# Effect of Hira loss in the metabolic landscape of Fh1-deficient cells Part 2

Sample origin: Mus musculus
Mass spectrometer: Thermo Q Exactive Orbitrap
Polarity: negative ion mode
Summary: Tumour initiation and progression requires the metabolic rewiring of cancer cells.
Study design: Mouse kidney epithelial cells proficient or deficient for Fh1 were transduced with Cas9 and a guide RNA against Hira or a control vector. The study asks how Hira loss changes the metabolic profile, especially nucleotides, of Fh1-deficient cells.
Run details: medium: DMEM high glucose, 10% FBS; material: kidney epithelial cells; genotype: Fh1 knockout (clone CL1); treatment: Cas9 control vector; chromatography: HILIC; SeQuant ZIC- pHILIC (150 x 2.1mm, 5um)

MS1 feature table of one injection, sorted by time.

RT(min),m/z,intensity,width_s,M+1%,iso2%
9.40,308.058,4.8e5,40,-,-
9.40,430.157,3.1e5,10,-,-
9.40,99.009,3.0e5,56,-,-
9.40,139.007,3.0e5,15,-,-
9.40,401.076,2.1e5,12,-,-
9.40,130.095,1.7e5,21,-,-
9.40,211.002,1.5e5,9,-,-
9.40,479.079,1.4e5,15,-,-
9.40,264.161,1.2e5,19,-,-
9.40,260.075,1.2e5,9,-,-
9.40,281.107,9.9e4,16,-,-
9.40,132.038,8.8e4,19,-,-
9.42,546.173,4.8e5,29,-,-
9.42,188.093,3.7e5,38,-,-
9.42,144.111,3.3e5,218,-,-
9.42,278.981,3.0e5,47,-,-
9.42,369.085,2.9e5,10,-,-
9.42,218.078,2.7e5,14,-,-
9.42,80.917,2.0e5,14,-,-
9.42,473.240,1.5e5,9,-,-
9.42,381.102,1.4e5,6,-,-
9.42,391.066,1.4e5,7,-,-
9.42,102.028,1.3e5,19,-,-
9.42,215.000,1.3e5,20,-,-
9.42,445.083,1.2e5,7,-,-
9.42,227.093,1.2e5,12,-,-
9.42,145.062,1.0e5,10,-,-
9.42,336.130,8.6e4,11,-,-
9.42,150.056,8.4e4,20,-,-
9.44,258.982,8.5e5,47,-,-
9.44,149.046,5.5e5,39,-,-
9.44,95.014,3.0e5,50,-,-
9.44,109.041,2.3e5,6,-,-
9.44,558.192,1.6e5,9,-,-
9.44,349.072,1.4e5,7,-,-
9.44,580.173,1.2e5,6,-,-
9.44,118.023,1.1e5,15,-,-
9.44,166.044,9.8e4,11,-,-
9.44,269.088,9.2e4,10,-,-
9.44,377.142,8.7e4,11,-,-
9.46,131.035,8.0e5,40,-,-
9.46,75.009,3.8e5,272,-,-
9.46,134.061,3.2e5,111,-,-
9.46,72.993,2.1e5,24,-,-
9.46,290.088,1.7e5,9,-,-
9.46,83.014,1.4e5,26,-,-
9.46,278.037,1.3e5,20,-,-
9.46,410.090,1.2e5,6,-,-
9.46,525.219,1.1e5,10,-,-
9.46,375.154,1.1e5,6,-,-
9.46,78.959,9.0e4,11,-,-
9.48,199.001,1.0e6,11,-,-
9.48,85.030,8.5e5,51,-,-
9.48,379.065,7.2e5,10,14,-
9.48,116.929,4.4e5,32,-,-
9.48,176.056,3.3e5,11,-,-
9.48,225.062,2.2e5,42,-,-
9.48,374.113,2.1e5,9,-,-
9.48,265.048,1.7e5,6,-,-
9.48,174.077,1.4e5,11,-,-
9.48,153.017,1.2e5,11,-,-
9.48,386.183,9.7e4,5,-,-
9.48,529.171,9.0e4,10,-,-
9.50,166.975,2.8e5,10,-,-
9.50,206.010,1.6e5,6,-,-
9.50,465.198,1.5e5,12,-,-
9.50,92.026,1.4e5,17,-,-
9.50,313.052,1.3e5,5,-,-
9.50,378.098,1.1e5,6,-,-
9.50,300.112,9.9e4,7,-,-
9.53,271.004,1.2e6,9,-,-
9.53,436.113,1.0e6,17,15,-
9.53,194.049,4.4e5,11,-,-
9.53,382.049,3.6e5,10,-,-
9.53,472.118,2.7e5,10,-,-
9.53,79.956,2.3e5,6,-,-
9.53,415.103,1.9e5,6,-,-
9.53,482.092,1.6e5,5,-,-
9.53,273.000,1.3e5,5,-,-
9.53,322.082,1.2e5,11,-,-
9.53,528.107,9.7e4,12,-,-
9.53,141.056,8.9e4,27,-,-
9.55,126.012,1.1e6,6,-,-
9.55,433.114,7.0e5,9,23,-
9.55,79.957,5.8e5,9,-,-
9.55,124.021,4.8e5,6,-,-
9.55,123.996,3.1e5,16,-,-
9.55,521.034,2.7e5,9,-,-
9.55,249.150,2.5e5,223,-,-
9.55,585.125,2.3e5,7,-,-
9.55,492.120,2.0e5,6,-,-
9.55,214.071,1.5e5,16,-,-
9.55,431.092,1.5e5,11,-,-
9.55,145.123,1.4e5,20,-,-
9.55,177.092,1.4e5,14,-,-
9.55,221.984,1.3e5,5,-,-
9.55,123.983,1.3e5,7,-,-
9.55,97.030,1.1e5,12,-,-
9.55,124.034,8.6e4,6,-,-
9.57,123.968,2.9e5,6,-,-
9.57,324.017,1.7e5,7,-,-
9.57,93.019,1.7e5,15,-,-
9.57,329.124,1.5e5,17,-,-
9.57,124.121,1.2e5,10,-,-
9.57,251.026,1.2e5,11,-,-
9.57,460.111,1.1e5,10,-,-
9.59,124.000,5.2e5,7,-,-
9.59,124.046,4.2e5,9,-,-
9.59,117.056,1.4e5,16,-,-
9.59,353.090,1.1e5,9,-,-
9.59,751.079,9.0e4,7,-,-
9.61,624.067,4.9e5,7,19,28
9.61,123.970,4.3e5,12,-,-
9.61,124.017,4.1e5,9,-,-
9.61,749.083,3.0e5,7,-,-
9.61,123.989,2.5e5,10,-,-
9.61,74.991,2.5e5,155,-,-
9.61,124.028,2.3e5,12,-,-
9.61,874.095,1.9e5,7,-,-
9.61,374.037,1.5e5,10,-,-
9.61,149.097,1.3e5,47,-,-
9.61,219.165,9.6e4,9,-,-
9.61,320.092,8.9e4,9,-,-
9.63,306.067,6.6e5,16,8,-
9.63,631.141,5.6e5,14,23,7
9.63,213.079,3.0e5,217,-,-
9.63,756.156,2.8e5,9,-,-
9.63,106.981,2.4e5,15,-,-
9.63,243.985,1.6e5,12,-,-
9.63,166.023,1.6e5,24,-,-
9.63,881.169,1.6e5,6,-,-
9.63,122.033,1.5e5,49,-,-
9.63,76.970,1.5e5,7,-,-
9.65,73.030,9.3e5,30,-,-
9.65,286.061,3.1e5,14,-,-
9.65,630.122,3.0e5,10,-,-
9.65,505.107,2.9e5,11,-,-
9.65,755.137,1.4e5,7,-,-
9.65,887.226,1.2e5,5,-,-
9.67,506.125,8.5e5,12,16,-
9.67,125.004,8.3e5,14,-,-
9.67,79.957,3.8e5,12,-,-
9.67,251.165,2.1e5,137,-,-
9.67,164.000,1.2e5,7,-,-
9.67,200.174,9.8e4,14,-,-
9.69,123.993,7.5e5,14,-,-
9.69,245.114,5.8e5,15,8,-
9.69,249.171,3.6e5,217,-,-
9.69,123.998,3.3e5,15,-,-
9.69,124.025,2.7e5,9,-,-
9.69,114.056,2.4e5,45,-,-
9.69,239.060,2.0e5,76,-,-
9.69,636.176,1.1e5,5,-,-
9.71,124.013,7.2e5,16,-,-
9.71,112.052,5.7e5,217,-,-
9.71,268.104,3.8e5,7,-,-
9.71,221.182,2.3e5,107,-,-
9.71,762.211,2.2e5,7,-,-
9.71,376.138,1.8e5,10,-,-
9.71,99.045,1.8e5,34,-,-
9.71,888.241,1.1e5,6,-,-
9.71,243.055,9.7e4,10,-,-
9.71,125.061,9.3e4,5,-,-
9.73,328.117,4.5e5,14,-,-
9.73,202.083,4.2e5,12,-,-
9.73,637.196,3.6e5,7,-,-
9.73,763.230,2.6e5,11,-,-
9.73,369.121,2.4e5,16,-,-
9.73,346.128,1.8e5,14,-,-
9.73,226.109,1.6e5,9,-,-
9.73,107.050,1.5e5,46,-,-
9.73,88.043,1.2e5,11,-,-
9.73,306.086,1.2e5,25,-,-
9.73,124.040,1.1e5,12,-,-
9.73,88.032,1.0e5,5,-,-
9.73,511.161,1.0e5,9,-,-
9.73,89.038,9.8e4,7,-,-
9.73,154.042,9.5e4,24,-,-
9.73,299.102,8.9e4,9,-,-
9.75,279.077,1.1e6,14,9,3
9.75,140.072,9.1e5,121,11,-
9.75,348.087,3.5e5,11,-,-
9.75,638.215,3.4e5,12,27,-
9.75,230.020,3.3e5,15,-,-
9.75,300.086,2.3e5,14,-,-
9.75,304.062,2.3e5,12,-,-
9.75,341.150,2.3e5,15,-,-
9.75,94.038,2.1e5,44,-,-
9.75,294.070,1.9e5,12,-,-
9.75,345.143,1.2e5,7,-,-
9.75,768.265,1.1e5,6,-,-
9.75,123.009,9.3e4,23,-,-
9.75,131.059,9.0e4,9,-,-
9.75,124.025,8.7e4,7,-,-
9.77,226.049,1.1e6,15,6,-
9.77,302.101,9.4e5,15,9,-
9.77,316.117,6.3e5,14,-,-
9.77,292.073,6.2e5,14,-,-
9.77,428.110,4.9e5,10,-,-
9.77,162.077,3.1e5,11,-,-
9.77,152.996,2.5e5,14,-,-
9.77,575.200,2.5e5,12,-,-
9.77,769.285,2.4e5,10,-,-
9.77,181.027,2.3e5,14,-,-
9.77,189.077,2.2e5,36,-,-
9.77,213.017,2.0e5,12,-,-
9.77,303.097,2.0e5,10,-,-
9.77,643.249,1.9e5,7,-,-
9.77,125.001,1.6e5,15,-,-
9.77,78.959,1.4e5,12,-,-
9.77,277.059,1.4e5,15,-,-
9.77,95.980,1.1e5,35,-,-
9.77,221.150,1.1e5,54,-,-
9.77,240.144,1.0e5,35,-,-
9.77,152.044,1.0e5,19,-,-
9.77,135.971,9.3e4,56,-,-
9.77,692.244,9.0e4,12,-,-
9.79,184.061,4.1e5,93,-,-
9.79,152.035,3.2e5,222,-,-
9.79,154.055,2.4e5,9,-,-
9.79,215.093,2.1e5,30,-,-
9.79,364.092,1.9e5,14,-,-
9.79,644.270,1.9e5,10,-,-
9.79,241.145,1.7e5,34,-,-
9.79,211.134,1.3e5,45,-,-
9.79,693.263,1.2e5,9,-,-
9.79,818.276,1.1e5,9,-,-
9.79,78.958,1.1e5,15,-,-
9.79,167.011,9.4e4,9,-,-
9.81,155.059,4.3e5,24,-,-
9.81,513.199,2.9e5,11,-,-
9.81,154.068,2.0e5,26,-,-
9.81,123.902,2.0e5,37,-,-
9.81,318.112,1.6e5,10,-,-
9.81,895.316,9.0e4,9,-,-
9.81,303.145,8.3e4,36,-,-
9.84,239.140,6.6e5,138,-,-
9.84,125.900,9.6e4,15,-,-
9.84,137.001,9.0e4,54,-,-
9.86,411.166,8.1e5,16,22,-
9.86,341.120,1.4e5,11,-,-
9.86,174.077,8.9e4,29,-,-
9.88,93.046,2.9e5,25,-,-
9.88,192.988,1.6e5,15,-,-
9.88,354.073,1.6e5,16,-,-
9.88,668.269,1.1e5,10,-,-
9.88,407.080,1.0e5,17,-,-
9.90,110.072,2.4e5,27,-,-
9.90,423.158,2.2e5,14,-,-
9.90,131.046,1.8e5,14,-,-
9.90,187.098,9.7e4,31,-,-
9.92,137.036,2.3e5,34,-,-
9.92,154.037,1.3e5,30,-,-
9.92,592.199,1.1e5,11,-,-
9.92,194.082,9.2e4,44,-,-
9.92,175.061,8.3e4,27,-,-
9.94,130.087,3.8e5,20,-,-
9.94,331.114,1.6e5,18,-,-
9.94,336.142,1.5e5,21,-,-
9.94,154.082,1.1e5,22,-,-
9.94,243.088,9.9e4,35,-,-
9.96,138.020,1.1e6,101,-,-
9.96,309.132,8.4e5,21,11,-
9.96,365.116,4.4e5,11,-,-
9.96,288.120,3.7e5,13,12,-
9.96,219.187,1.1e5,21,-,-
9.96,170.102,8.8e4,20,-,-
9.96,428.215,8.7e4,17,-,-
9.98,282.066,4.3e5,19,11,-
9.98,301.059,1.7e5,18,-,-
9.98,185.118,1.1e5,33,-,-
9.98,153.072,8.1e4,23,-,-
10.00,255.009,2.1e5,13,-,-
10.00,100.986,2.0e5,36,-,-
10.00,392.195,1.4e5,20,-,-
10.00,576.204,1.2e5,10,-,-
10.00,496.118,1.1e5,9,-,-
10.00,96.977,9.5e4,29,-,-
10.00,466.097,9.0e4,10,-,-
10.02,231.099,6.8e5,13,10,-
10.02,290.092,3.5e5,10,-,-
10.04,239.014,6.7e5,9,-,-
10.04,420.119,6.3e5,11,15,-
10.04,285.064,4.7e5,13,-,-
10.04,496.152,1.3e5,10,-,-
10.04,263.082,1.3e5,10,-,-
10.04,370.016,1.2e5,6,-,-
10.04,279.007,8.1e4,8,-,-
10.06,466.168,3.2e5,16,-,-
10.06,281.978,2.5e5,10,-,-
10.06,450.103,2.3e5,10,-,-
10.06,404.189,1.9e5,26,30,-
10.06,227.971,1.7e5,10,-,-
10.06,169.066,8.2e4,31,-,-
10.09,530.189,1.1e5,10,-,-
10.11,365.150,3.7e5,20,17,-
10.11,297.056,1.7e5,10,-,-
10.11,274.021,8.7e4,16,-,-
10.11,148.005,8.6e4,11,-,-
10.13,176.044,1.6e5,20,-,-
10.13,328.028,9.7e4,14,-,-
10.15,331.072,2.1e5,15,-,-
10.17,127.051,1.2e6,4,-,-
10.17,322.114,4.5e5,7,-,-
10.17,276.064,3.9e5,7,-,-
10.17,487.152,1.4e5,6,-,-
10.19,325.126,1.1e6,9,14,-
10.19,300.131,5.4e5,10,-,-
10.19,246.057,4.2e5,5,-,-
10.19,457.168,4.1e5,10,22,-
10.19,134.895,2.4e5,5,-,-
10.19,219.164,1.2e5,35,-,-
10.19,136.892,9.8e4,11,-,-
10.19,160.062,9.4e4,10,-,-
10.19,245.078,9.4e4,7,-,-
10.19,347.075,8.9e4,18,-,-
10.19,111.045,8.6e4,26,-,-
10.21,327.141,2.8e5,9,-,-
10.21,292.059,1.9e5,9,-,-
10.21,379.132,8.6e4,12,-,-
10.21,163.077,8.2e4,9,-,-
10.21,264.161,8.1e4,26,-,-
10.23,319.027,3.3e5,9,-,-
10.23,308.058,3.3e5,36,-,-
10.23,155.108,1.9e5,67,-,-
10.23,86.025,1.8e5,107,-,-
10.23,239.077,1.5e5,6,-,-
10.23,525.205,1.5e5,9,-,-
10.23,497.139,1.2e5,18,-,-
10.23,229.083,1.2e5,24,-,-
10.23,229.044,8.9e4,18,-,-
10.25,101.072,1.0e6,5,-,-
10.25,168.043,6.2e5,12,-,-
10.25,129.056,5.0e5,130,-,-
10.25,130.087,4.3e5,112,-,-
10.25,402.165,2.0e5,7,-,-
10.25,103.040,1.7e5,34,-,-
10.25,336.095,1.6e5,10,-,-
10.25,155.071,1.6e5,40,-,-
10.25,203.021,1.5e5,20,-,-
10.25,244.987,1.1e5,14,-,-
10.27,145.081,8.5e5,6,-,-
10.27,145.041,6.2e5,14,-,-
10.27,194.046,1.8e5,10,-,-
10.27,121.051,1.2e5,16,-,-
10.27,315.118,1.2e5,14,-,-
10.27,208.058,1.1e5,21,-,-
10.29,385.147,6.9e5,12,15,-
10.29,145.109,4.0e5,11,-,-
10.29,106.017,1.9e5,9,-,-
10.29,110.025,1.5e5,60,-,-
10.29,200.997,1.3e5,14,-,-
10.31,138.020,1.1e6,20,-,-
10.31,243.039,6.9e5,20,-,-
10.31,163.062,3.3e5,162,-,-
10.31,97.041,2.9e5,16,-,-
10.31,191.129,1.3e5,21,-,-
10.34,131.046,1.1e6,5,-,-
10.34,167.044,9.6e5,30,-,-
10.34,188.068,7.7e5,13,-,-
10.34,109.041,5.5e5,12,-,-
10.34,403.556,5.1e5,10,33,-
10.34,181.039,2.1e5,15,-,-
10.34,100.041,1.9e5,39,-,-
10.34,254.698,1.5e5,8,-,-
10.34,84.046,1.4e5,11,-,-
10.34,99.056,8.3e4,9,-,-
10.36,314.118,8.4e5,19,-,-
10.36,808.120,4.6e5,13,17,-
10.36,307.115,3.4e5,10,-,-
10.36,607.228,2.4e5,16,22,-
10.36,86.025,2.4e5,26,-,-
10.36,272.089,2.1e5,11,-,-
10.36,318.077,2.1e5,10,-,-
10.36,143.046,1.5e5,15,-,-
10.36,137.024,1.4e5,31,-,-
10.36,411.079,1.3e5,11,-,-
10.36,125.900,1.2e5,15,-,-
10.38,481.164,8.9e5,20,22,-
10.38,145.110,7.7e5,10,-,-
10.38,145.077,6.1e5,10,-,-
10.38,145.048,6.1e5,9,-,-
10.38,145.012,4.3e5,11,-,-
10.38,329.087,3.5e5,16,-,-
10.38,135.045,3.2e5,220,-,-
10.38,115.921,2.8e5,21,-,-
10.38,82.030,2.2e5,25,-,-
10.38,649.216,1.6e5,13,-,-
10.38,95.025,1.6e5,18,-,-
10.38,228.099,1.5e5,7,-,-
10.40,459.170,4.2e5,16,26,-
10.40,159.066,2.2e5,41,-,-
10.40,475.148,2.2e5,18,-,-
10.40,127.046,1.2e5,4,-,-
10.40,589.211,1.0e5,16,-,-
10.40,126.020,1.0e5,26,-,-
10.42,265.021,5.6e5,22,-,-
10.42,96.009,4.9e5,203,-,-
10.42,248.033,3.2e5,13,-,-
10.42,111.020,3.0e5,28,-,-
